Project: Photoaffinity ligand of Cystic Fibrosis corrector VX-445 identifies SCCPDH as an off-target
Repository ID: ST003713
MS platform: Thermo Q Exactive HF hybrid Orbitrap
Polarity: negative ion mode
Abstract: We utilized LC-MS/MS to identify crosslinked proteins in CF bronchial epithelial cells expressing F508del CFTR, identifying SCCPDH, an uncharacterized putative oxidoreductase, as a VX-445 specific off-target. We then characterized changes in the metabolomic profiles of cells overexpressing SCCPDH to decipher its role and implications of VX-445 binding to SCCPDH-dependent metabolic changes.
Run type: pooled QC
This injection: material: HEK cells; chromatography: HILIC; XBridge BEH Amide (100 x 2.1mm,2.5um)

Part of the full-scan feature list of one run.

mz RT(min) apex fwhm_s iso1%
171.946 3.41 4.8e4 61 -
171.986 3.41 2.8e4 11 -
261.088 3.43 1.7e5 9 11
75.009 3.49 5.2e4 20 -
106.041 3.49 6.2e4 1 -
106.041 3.55 1.7e5 1 -
106.041 3.57 9.9e4 1 -
157.036 3.58 1.9e5 11 5
114.030 3.58 2.2e4 10 -
106.041 3.61 6.7e4 1 -
106.041 3.63 5.3e4 1 -
146.982 3.64 3.1e4 23 -
173.045 3.68 5.7e4 6 -
106.041 3.79 1.3e5 1 -
307.112 3.83 4.1e4 10 -
194.103 3.84 1.2e5 11 -
106.041 3.85 6.0e4 1 -
201.038 3.87 1.6e5 28 -
157.011 3.88 1.4e5 33 -
224.999 3.88 3.1e4 25 -
180.973 3.89 2.8e4 11 -
102.957 3.89 2.1e4 19 -
248.960 3.89 2.4e4 11 -
185.003 3.90 2.4e4 19 -
189.931 3.90 2.1e4 20 -
347.121 3.90 2.1e4 7 -
94.981 3.91 8.7e4 7 -
174.001 3.91 1.1e5 16 -
394.891 3.91 2.2e4 10 -
136.861 3.92 3.5e4 14 -
301.012 3.92 3.3e4 16 -
258.916 3.92 2.9e4 18 -
197.003 3.92 2.8e4 16 -
395.015 3.92 2.3e4 16 -
429.036 3.92 2.2e4 17 -
313.012 3.92 2.1e4 17 -
326.903 3.93 3.1e4 18 -
142.992 3.93 2.8e4 17 -
171.007 3.93 2.1e4 19 -
449.023 3.93 2.2e4 18 -
102.948 3.94 3.0e4 21 -
240.911 3.94 2.7e4 25 -
129.975 3.94 2.3e4 22 -
92.996 3.94 1.3e5 17 -
479.033 3.94 2.1e4 17 -
146.987 3.95 4.7e4 18 -
127.000 3.95 4.5e4 12 -
192.928 3.95 3.9e4 34 -
337.029 3.95 3.8e4 16 -
451.039 3.95 2.4e4 17 -
212.998 3.95 2.3e4 5 -
115.020 3.95 2.2e4 14 -
146.965 3.95 6.3e4 7 -
144.041 3.95 5.2e4 15 -
250.995 3.95 3.7e4 22 -
187.047 3.95 2.9e4 14 -
515.015 3.95 2.6e4 18 -
187.041 3.95 2.5e4 14 -
170.996 3.95 2.4e4 8 -
144.991 3.95 7.3e4 17 -
159.007 3.95 3.1e4 13 -
235.000 3.95 2.8e4 17 -
397.030 3.95 2.7e4 15 -
230.989 3.95 2.6e4 2 -
145.007 3.95 2.5e4 13 -
104.995 3.95 2.1e4 14 -
190.928 3.96 2.0e5 23 -
136.862 3.96 1.3e5 16 -
215.023 3.96 1.1e5 11 -
176.998 3.96 5.2e4 15 -
128.996 3.96 3.7e4 17 -
269.006 3.96 3.1e4 14 -
419.032 3.96 3.0e4 16 -
513.019 3.96 2.1e4 16 -
94.995 3.96 9.3e4 16 -
273.017 3.96 6.6e4 17 -
208.072 3.96 6.1e4 15 -
107.025 3.96 4.7e4 16 -
387.026 3.96 4.4e4 16 -
445.012 3.96 2.5e4 17 -
174.998 3.96 2.3e4 16 -
207.005 3.96 2.1e4 15 -
209.004 3.97 6.0e4 16 -
333.018 3.97 3.7e4 18 -
186.922 3.97 2.7e4 13 -
363.009 3.97 2.5e4 17 -
165.022 3.97 2.3e4 15 -
134.864 3.98 2.3e5 16 -
146.938 3.98 1.2e5 27 -
170.987 3.98 6.8e4 25 -
98.907 3.98 4.5e4 13 -
335.013 3.98 2.6e4 20 -
141.016 3.98 2.4e4 9 -
241.010 3.99 7.0e4 17 -
385.010 3.99 2.8e4 18 -
144.030 3.99 2.6e4 5 -
255.026 4.00 2.9e4 14 -
262.995 4.00 2.2e4 16 -
219.068 4.01 4.9e4 7 -
212.998 4.01 3.1e4 6 -
236.999 4.01 2.7e4 16 -
139.984 4.01 1.7e5 10 -
323.013 4.01 6.9e4 19 -
230.989 4.01 2.3e4 5 -
287.032 4.01 2.2e4 16 -
213.148 4.02 1.7e5 13 -
134.865 4.02 1.3e5 18 -
167.055 4.02 1.1e5 8 -
235.926 4.02 4.7e4 92 -
254.990 4.02 2.8e4 18 -
238.995 4.02 2.6e4 24 -
477.018 4.02 2.1e4 16 -
152.996 4.02 4.9e4 19 -
144.102 4.02 4.7e4 7 -
106.041 4.02 4.7e4 2 -
109.040 4.02 2.2e4 44 -
169.008 4.02 2.2e4 14 -
258.060 4.02 2.2e4 4 -
145.050 4.02 3.3e4 11 -
140.985 4.02 3.0e4 18 -
135.006 4.02 2.7e4 15 -
173.002 4.02 2.3e4 17 -
180.991 4.02 2.3e4 13 -
73.029 4.03 3.4e4 7 -
369.035 4.03 2.6e4 16 -
214.033 4.03 4.2e4 5 -
305.023 4.03 4.2e4 17 -
146.923 4.03 3.4e4 46 -
188.092 4.03 3.4e4 6 -
191.013 4.04 3.2e4 13 -
102.056 4.04 2.4e4 4 -
121.040 4.04 2.2e4 13 -
262.130 4.04 4.0e4 7 -
223.020 4.04 3.3e4 16 -
231.023 4.04 2.4e4 5 -
315.007 4.04 2.2e4 21 -
186.998 4.05 3.5e4 16 -
120.990 4.05 2.4e4 14 -
214.152 4.05 2.4e4 12 -
330.117 4.05 2.2e4 8 -
230.989 4.08 2.2e4 4 -
84.009 4.09 2.2e4 15 -
212.998 4.09 2.6e4 2 -
162.838 4.10 1.3e5 14 -
164.835 4.10 4.5e4 7 -
160.841 4.10 1.4e5 14 -
146.965 4.12 7.3e4 7 -
484.979 4.17 2.3e4 8 -
475.023 4.19 2.1e4 11 -
189.040 4.19 4.4e4 5 -
383.075 4.20 2.8e4 8 -
416.992 4.22 5.1e4 7 -
837.184 4.22 3.3e4 6 -
361.094 4.23 2.9e4 7 -
339.049 4.23 2.0e5 8 12
267.074 4.24 1.1e5 12 -
334.057 4.24 1.1e5 7 21
407.037 4.24 5.3e4 9 -
815.202 4.24 3.7e4 5 37
859.166 4.24 2.2e4 5 40
565.113 4.24 1.7e5 7 24
633.101 4.24 4.7e4 7 26
542.134 4.24 3.0e4 6 -
539.143 4.25 2.6e4 6 -
270.065 4.26 1.3e5 12 19
385.055 4.26 4.2e4 7 -
160.061 4.26 1.6e5 5 7
432.130 4.26 4.4e4 3 19
136.862 4.28 6.3e4 5 -
271.054 4.28 2.3e4 5 -
187.860 4.29 1.0e5 2 -
189.858 4.29 6.1e4 2 -
141.867 4.29 4.1e4 1 -
261.088 4.29 2.5e4 4 -
329.020 4.29 7.5e4 3 -
623.072 4.29 2.9e4 2 -
126.880 4.29 2.6e4 2 -
143.864 4.29 2.2e4 2 -
158.846 4.30 1.5e5 1 -
315.833 4.30 3.4e4 2 -
317.830 4.30 2.8e4 2 -
601.090 4.30 4.5e4 3 -
331.017 4.30 2.4e4 2 -
579.108 4.30 1.7e5 4 27
94.925 4.30 1.2e5 1 -
386.979 4.30 2.7e4 2 -
217.865 4.31 2.4e4 4 -
215.886 4.32 3.4e4 4 -
364.997 4.32 3.2e4 3 -
160.837 4.32 2.9e4 2 -
179.840 4.32 1.4e5 2 -
181.837 4.33 1.4e5 2 -
139.019 4.33 8.3e4 12 -
213.889 4.33 6.1e4 3 -
183.834 4.33 4.1e4 2 -
127.869 4.33 1.9e5 3 -
209.833 4.33 1.3e5 2 -
160.837 4.33 5.0e4 1 -
161.849 4.33 4.9e4 2 -
199.799 4.33 2.6e4 3 -
215.868 4.33 3.8e4 3 -
203.844 4.33 3.5e4 2 -
163.846 4.33 3.4e4 4 -
129.866 4.33 2.8e4 2 -
96.969 4.34 1.0e5 1 -
118.000 4.34 8.9e4 4 -
303.050 4.34 3.9e4 3 -
256.994 4.34 2.8e4 2 -
202.802 4.34 2.7e4 4 -
297.869 4.34 4.6e4 4 -
197.038 4.34 4.0e4 4 -
280.070 4.34 3.1e4 2 -
254.997 4.34 2.3e4 2 -
196.811 4.35 1.5e5 8 -
306.041 4.35 4.5e4 4 -
199.035 4.35 4.1e4 3 -
263.889 4.35 3.4e4 3 -
168.077 4.35 3.3e4 4 -
278.073 4.35 2.7e4 3 -
160.838 4.35 8.5e4 4 -
168.835 4.35 4.8e4 2 -
152.883 4.35 4.5e4 3 -
431.016 4.35 3.3e4 13 -
547.021 4.35 2.5e4 9 -
174.827 4.35 2.2e4 9 -
102.019 4.35 2.1e4 7 -
146.866 4.36 2.4e4 9 -
160.837 4.36 7.9e4 3 -
150.886 4.36 4.5e4 3 -
352.105 4.36 2.6e4 2 -
258.819 4.37 1.6e5 12 13
201.040 4.37 3.6e4 4 -
147.048 4.37 3.4e4 1 -
384.994 4.37 2.9e4 10 -
160.803 4.37 2.8e4 12 -
168.836 4.37 6.6e4 2 -
254.990 4.37 2.4e4 10 -
187.941 4.37 6.9e4 16 -
220.852 4.37 2.3e4 5 -
102.056 4.38 5.2e4 5 -
399.010 4.38 4.3e4 10 -
249.019 4.38 3.1e4 9 -
229.134 4.38 6.3e4 6 -
174.839 4.38 5.8e4 12 -
217.013 4.38 2.7e4 9 -
211.874 4.38 2.5e4 12 -
202.993 4.38 2.3e4 3 -
331.002 4.38 2.2e4 1 -
331.022 4.39 3.3e4 12 -
363.029 4.39 2.6e4 9 -
128.035 4.39 2.3e4 4 -
173.842 4.39 4.9e4 11 -
226.048 4.39 3.5e4 4 -
167.836 4.39 2.9e4 3 -
285.814 4.39 2.5e4 5 -
465.018 4.39 2.3e4 1 -
257.005 4.39 2.1e4 2 -
197.810 4.40 9.4e4 1 -
188.981 4.40 4.1e4 3 -
335.796 4.40 3.0e4 4 -
232.932 4.40 3.0e4 15 -
351.102 4.40 9.3e4 7 -
387.079 4.40 3.8e4 7 -
302.991 4.40 3.4e4 12 -
152.871 4.40 3.0e4 5 -
138.859 4.40 2.8e4 9 -
117.018 4.40 2.6e4 11 -
283.817 4.40 2.2e4 7 -
313.032 4.40 2.1e4 1 -
134.865 4.40 1.8e5 12 -
309.108 4.40 2.9e4 6 -
172.831 4.40 2.5e4 13 -
168.836 4.41 8.0e4 6 -
210.930 4.41 4.5e4 2 -
180.859 4.41 3.7e4 9 -
153.000 4.41 2.8e4 6 -
150.041 4.41 2.8e4 5 -
160.838 4.41 9.5e4 4 -
308.116 4.41 8.9e4 6 -
136.891 4.41 5.3e4 10 -
202.997 4.41 4.1e4 12 -
381.019 4.41 4.0e4 9 -
212.927 4.41 2.6e4 4 -
87.973 4.41 2.1e4 6 -
155.865 4.42 1.2e5 9 -
157.862 4.42 3.3e4 4 -
417.000 4.42 2.8e4 12 -
137.873 4.42 2.5e4 9 -
236.999 4.42 2.1e4 3 -
165.836 4.42 8.6e4 13 -
267.010 4.42 5.7e4 11 -
349.013 4.42 3.9e4 12 -
185.006 4.42 3.5e4 7 -
495.028 4.42 2.7e4 11 -
154.947 4.42 2.7e4 7 -
213.879 4.42 2.6e4 8 -
445.031 4.42 2.4e4 8 -
174.946 4.43 4.9e4 7 -
519.026 4.43 2.5e4 5 -
270.985 4.43 2.3e4 8 -
134.894 4.43 1.6e5 11 -
235.003 4.43 5.7e4 10 -
174.953 4.43 3.2e4 6 -
265.851 4.43 2.1e4 5 -
187.072 4.44 6.7e4 4 -
285.000 4.44 5.7e4 11 -
288.908 4.44 2.6e4 6 -
176.836 4.44 2.5e4 12 -
300.991 4.44 2.4e4 2 -
156.865 4.44 2.2e4 6 -
208.934 4.44 1.2e5 6 -
166.017 4.44 1.2e5 8 -
191.816 4.44 6.2e4 8 -
172.957 4.44 4.3e4 6 -
236.929 4.44 3.7e4 6 -
136.861 4.44 3.5e4 11 -
286.912 4.44 3.1e4 7 -
300.995 4.44 2.4e4 3 -
177.859 4.44 2.2e4 5 -
175.839 4.44 2.1e4 11 -
126.880 4.44 2.1e4 8 -
153.868 4.44 1.9e5 9 -
524.300 4.44 7.8e4 7 36
317.007 4.44 5.4e4 11 -
210.931 4.44 3.9e4 3 -
100.933 4.45 3.9e4 9 -
142.972 4.45 2.5e4 4 -
169.833 4.45 2.2e4 8 -
78.959 4.45 9.4e4 11 -
172.842 4.45 5.9e4 12 -
134.943 4.45 3.9e4 7 -
167.836 4.45 2.9e4 4 -
174.860 4.45 2.6e4 3 -
301.012 4.45 2.4e4 8 -
178.858 4.45 2.3e4 8 -
415.021 4.46 2.6e4 7 -
268.901 4.46 2.5e4 6 -
268.985 4.46 2.2e4 12 -
170.833 4.46 1.2e5 11 -
299.016 4.46 4.0e4 13 -
455.014 4.47 2.9e4 7 -
140.975 4.47 2.8e4 6 -
223.839 4.47 2.5e4 12 -
135.894 4.47 2.1e4 10 -
160.837 4.47 9.5e4 4 -
367.003 4.47 4.5e4 7 -
391.001 4.47 3.0e4 3 -
223.900 4.47 4.6e4 13 -
171.845 4.47 3.9e4 5 -
413.025 4.47 2.5e4 14 -
147.029 4.48 2.1e5 9 -
315.833 4.48 6.1e4 10 -
317.830 4.48 4.1e4 8 -
303.007 4.48 2.7e4 6 -
337.029 4.48 2.5e4 11 -
304.986 4.48 2.2e4 8 -
221.842 4.48 1.2e5 12 -
469.029 4.48 2.5e4 3 -
119.907 4.48 2.4e4 6 -
352.988 4.48 2.3e4 4 -
136.862 4.49 1.4e5 11 -
177.912 4.49 3.7e4 14 -
174.828 4.49 3.1e4 9 -
333.800 4.49 2.8e4 8 -
253.827 4.49 1.3e5 12 -
221.902 4.49 1.2e5 15 -
172.829 4.49 6.5e4 11 -
220.987 4.49 5.2e4 10 -
195.805 4.49 3.7e4 4 -
334.997 4.49 3.6e4 10 -
286.996 4.49 2.8e4 7 -
220.984 4.49 2.1e4 3 -
252.994 4.50 5.1e4 11 -
170.829 4.50 3.1e4 4 -
297.823 4.50 2.8e4 8 -
219.845 4.50 1.8e5 12 -
168.831 4.50 1.5e5 12 -
132.945 4.50 1.2e5 11 -
154.868 4.50 3.7e4 11 -
300.991 4.50 2.8e4 33 -
358.995 4.50 2.4e4 2 -
194.988 4.50 2.3e4 3 -
321.018 4.50 2.2e4 6 -
513.019 4.50 2.2e4 11 -
261.813 4.51 1.1e5 12 -
129.019 4.51 4.2e4 9 -
261.892 4.51 4.0e4 6 -
481.013 4.51 3.1e4 12 -
199.809 4.51 2.5e4 2 -
222.903 4.51 2.3e4 6 -
159.844 4.51 1.7e5 13 -
256.822 4.51 1.5e5 12 -
160.845 4.51 1.0e5 8 -
299.866 4.51 5.0e4 3 -
445.031 4.51 2.5e4 4 -
160.838 4.51 8.1e4 2 -
72.943 4.51 7.4e4 14 -
197.812 4.52 9.1e4 7 -
297.869 4.52 4.1e4 5 -
98.907 4.52 2.2e4 3 -
